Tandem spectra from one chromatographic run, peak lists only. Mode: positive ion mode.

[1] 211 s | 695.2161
549.160 / 1000 | 550.162 / 349 | 695.216 / 266 | 551.168 / 55 | 549.085 / 42

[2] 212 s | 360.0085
135.000 / 1000

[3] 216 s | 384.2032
384.204 / 1000 | 383.202 / 110

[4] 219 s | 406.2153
406.216 / 1000 | 403.704 / 54

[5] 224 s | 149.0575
105.032 / 1000 | 77.036 / 258 | 149.057 / 138 | 106.035 / 70 | 95.047 / 51

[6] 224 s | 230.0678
160.989 / 1000 | 105.031 / 704 | 179.000 / 588 | 197.010 / 257 | 149.057 / 196 | 147.981 / 142 | 145.016 / 93 | 215.020 / 89 | 77.037 / 88 | 165.992 / 76 | 116.999 / 69 | 161.991 / 69 | 100.989 / 68 | 180.002 / 52 | 106.035 / 48

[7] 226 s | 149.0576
105.032 / 1000 | 77.037 / 275 | 149.057 / 130 | 106.034 / 81 | 95.048 / 70 | 78.040 / 42

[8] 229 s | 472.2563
472.255 / 1000 | 469.245 / 32

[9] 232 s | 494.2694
494.270 / 1000 | 491.262 / 53 | 135.000 / 23

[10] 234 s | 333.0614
333.061 / 1000 | 156.076 / 54

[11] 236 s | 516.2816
211.168 / 1000 | 135.114 / 703 | 193.157 / 631 | 516.280 / 534 | 109.099 / 369 | 175.146 / 365 | 127.037 / 174 | 151.146 / 145 | 119.083 / 128 | 136.120 / 119 | 212.173 / 118 | 137.093 / 112 | 194.160 / 106 | 145.049 / 103 | 103.038 / 98 | 85.028 / 89 | 121.100 / 75 | 151.107 / 65 | 133.098 / 63 | 318.163 / 63 | 99.078 / 62 | 95.080 / 57

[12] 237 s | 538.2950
538.296 / 1000 | 477.247 / 36 | 535.791 / 36 | 535.293 / 28 | 536.287 / 15 | 521.232 / 15 | 133.084 / 15 | 89.057 / 14 | 478.245 / 13

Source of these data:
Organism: Homo sapiens
MS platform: maXis
Clinical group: pregnant
Method: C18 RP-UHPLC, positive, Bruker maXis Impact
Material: vaginal swab
Treatment: before probiotic supplement
Title: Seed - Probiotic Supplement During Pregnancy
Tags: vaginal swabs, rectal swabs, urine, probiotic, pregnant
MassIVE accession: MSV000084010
